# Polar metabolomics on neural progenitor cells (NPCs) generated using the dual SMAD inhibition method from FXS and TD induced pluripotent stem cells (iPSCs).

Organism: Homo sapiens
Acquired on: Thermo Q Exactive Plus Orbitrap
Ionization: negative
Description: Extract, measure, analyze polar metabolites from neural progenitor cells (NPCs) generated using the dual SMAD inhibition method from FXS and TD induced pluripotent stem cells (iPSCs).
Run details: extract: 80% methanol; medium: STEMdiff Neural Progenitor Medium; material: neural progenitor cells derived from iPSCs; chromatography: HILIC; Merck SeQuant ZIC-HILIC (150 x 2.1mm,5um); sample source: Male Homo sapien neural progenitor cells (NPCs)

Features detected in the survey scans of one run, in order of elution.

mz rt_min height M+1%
115.002 0.15 1.6e5 -
122.032 0.15 1.2e5 -
142.061 0.18 1.5e5 -
80.024 0.18 1.3e5 -
102.018 0.18 1.2e5 -
106.043 0.20 2.9e5 -
131.009 0.20 1.7e5 -
122.043 0.20 1.3e5 -
112.014 0.20 1.3e5 -
208.062 0.20 1.2e5 -
106.036 0.27 3.3e5 -
175.098 0.27 1.9e5 -
188.082 0.27 1.7e5 -
198.041 0.27 1.3e5 -
117.020 0.35 1.0e6 -
207.052 0.35 2.0e5 -
174.086 0.35 1.6e5 -
103.029 0.35 1.5e5 -
219.052 0.35 1.5e5 -
195.067 0.35 1.5e5 -
203.068 0.35 1.5e5 -
108.027 0.35 1.4e5 -
147.075 0.35 1.4e5 -
107.049 0.37 2.3e5 -
80.010 0.37 1.5e5 -
91.039 0.42 1.4e5 -
102.055 0.47 1.4e5 -
129.029 0.54 1.8e5 -
130.086 0.54 1.4e5 -
148.014 0.54 1.4e5 -
80.024 0.54 1.3e5 -
117.020 0.56 8.5e5 -
215.068 0.56 3.4e5 -
264.100 0.56 3.1e5 -
220.084 0.56 2.9e5 -
197.057 0.56 2.8e5 -
174.041 0.56 2.7e5 -
175.025 0.56 2.7e5 -
189.089 0.56 2.5e5 -
156.041 0.56 2.3e5 -
170.071 0.56 2.3e5 -
151.025 0.56 2.1e5 -
96.019 0.56 2.1e5 -
219.052 0.56 2.0e5 -
163.025 0.56 2.0e5 -
190.081 0.56 2.0e5 -
283.095 0.56 1.8e5 -
166.025 0.56 1.7e5 -
171.030 0.56 1.7e5 -
93.019 0.56 1.6e5 -
263.105 0.56 1.6e5 -
269.079 0.56 1.6e5 -
208.072 0.56 1.6e5 -
234.063 0.56 1.5e5 -
124.998 0.56 1.5e5 -
111.038 0.56 1.5e5 -
198.041 0.56 1.5e5 -
205.109 0.56 1.5e5 -
188.046 0.56 1.4e5 -
174.049 0.56 1.4e5 -
224.057 0.56 1.3e5 -
217.109 0.56 1.3e5 -
139.070 0.56 1.2e5 -
188.065 0.56 1.2e5 -
160.087 0.59 1.6e5 -
142.061 0.61 1.6e5 -
130.050 0.63 1.4e5 -
103.039 0.63 1.2e5 -
85.003 0.68 5.6e5 -
134.059 0.68 2.0e5 -
175.098 0.68 1.5e5 -
147.075 0.68 1.3e5 -
173.065 0.68 1.2e5 -
174.030 0.71 1.2e5 -
192.041 0.80 1.2e5 -
182.963 0.92 1.3e5 -
147.075 0.94 1.6e5 -
145.059 0.94 1.5e5 -
134.046 0.97 2.5e5 -
117.020 0.99 6.0e5 -
106.043 0.99 2.4e5 -
212.075 1.02 1.6e5 -
171.102 1.02 1.3e5 -
122.032 1.02 1.2e5 -
130.086 1.06 1.3e5 -
102.055 1.06 1.3e5 -
106.036 1.09 2.7e5 -
170.996 1.09 1.7e5 -
129.029 1.09 1.6e5 -
192.041 1.09 1.5e5 -
124.998 1.09 1.3e5 -
195.067 1.16 1.3e5 -
80.010 1.18 1.5e5 -
228.932 1.18 1.4e5 -
126.055 1.21 1.2e5 -
218.068 1.26 4.5e5 -
164.057 1.26 3.1e5 -
109.051 1.26 1.9e5 -
192.088 1.26 1.9e5 -
204.052 1.26 1.8e5 -
192.041 1.26 1.8e5 -
148.014 1.26 1.8e5 -
134.058 1.26 1.7e5 -
205.109 1.26 1.6e5 -
145.059 1.26 1.5e5 -
141.020 1.26 1.4e5 -
170.071 1.26 1.4e5 -
162.041 1.26 1.4e5 -
143.082 1.26 1.3e5 -
147.038 1.26 1.3e5 -
115.014 1.28 1.0e6 -
117.020 1.28 9.8e5 -
100.998 1.28 9.6e5 -
84.019 1.28 5.8e5 -
85.003 1.28 5.8e5 -
109.003 1.28 5.7e5 -
154.061 1.28 5.3e5 -
118.003 1.28 5.2e5 -
72.992 1.28 4.6e5 -
139.014 1.28 3.6e5 -
112.998 1.28 3.4e5 -
101.982 1.28 3.4e5 -
129.029 1.28 3.1e5 -
156.041 1.28 2.7e5 -
112.003 1.28 2.5e5 -
174.041 1.28 2.5e5 -
163.025 1.28 2.5e5 -
220.084 1.28 2.5e5 -
127.014 1.28 2.5e5 -
182.056 1.28 2.5e5 -
197.057 1.28 2.4e5 -
186.041 1.28 2.3e5 -
96.032 1.28 2.2e5 -
96.019 1.28 2.2e5 -
174.030 1.28 2.1e5 -
142.061 1.28 2.1e5 -
199.081 1.28 2.1e5 -
207.052 1.28 2.1e5 -
153.041 1.28 2.0e5 -
167.045 1.28 1.9e5 -
148.070 1.28 1.9e5 -
188.082 1.28 1.8e5 -
80.024 1.28 1.8e5 -
179.093 1.28 1.8e5 -
166.025 1.28 1.8e5 -
103.029 1.28 1.7e5 -
130.050 1.28 1.7e5 -
192.052 1.28 1.7e5 -
102.018 1.28 1.7e5 -
108.008 1.28 1.6e5 -
193.036 1.28 1.6e5 -
212.075 1.28 1.6e5 -
160.087 1.28 1.5e5 -
198.042 1.28 1.5e5 -
178.081 1.28 1.4e5 -
165.030 1.28 1.3e5 -
163.050 1.28 1.3e5 -
96.968 1.33 1.5e5 -
76.987 1.42 6.4e5 -
134.046 1.42 3.2e5 -
93.027 1.42 2.8e5 -
175.098 1.42 1.9e5 -
171.030 1.42 1.8e5 -
190.081 1.42 1.8e5 -
199.081 1.42 1.8e5 -
108.027 1.42 1.7e5 -
96.019 1.42 1.7e5 -
102.018 1.42 1.6e5 -
120.032 1.42 1.6e5 -
93.019 1.42 1.5e5 -
96.032 1.42 1.5e5 -
205.109 1.42 1.5e5 -
174.086 1.42 1.5e5 -
109.998 1.42 1.3e5 -
97.051 1.42 1.3e5 -
185.111 1.42 1.2e5 -
193.036 1.42 1.2e5 -
126.066 1.45 1.8e5 -
84.021 1.45 1.6e5 -
125.054 1.45 1.6e5 -
80.024 1.45 1.4e5 -
220.101 1.47 1.7e5 -
96.976 1.49 1.4e5 -
162.959 1.52 2.7e5 -
73.028 1.52 2.2e5 -
130.086 1.52 1.4e5 -
143.070 1.52 1.4e5 -
115.002 1.59 1.3e5 -
122.032 1.61 1.4e5 -
134.046 1.66 3.4e5 -
112.003 1.66 2.9e5 -
101.982 1.66 2.7e5 -
129.029 1.66 2.2e5 -
126.066 1.66 2.1e5 -
174.030 1.66 2.0e5 -
96.019 1.66 1.9e5 -
112.998 1.66 1.9e5 -
102.018 1.66 1.9e5 -
192.052 1.66 1.7e5 -
108.027 1.66 1.7e5 -
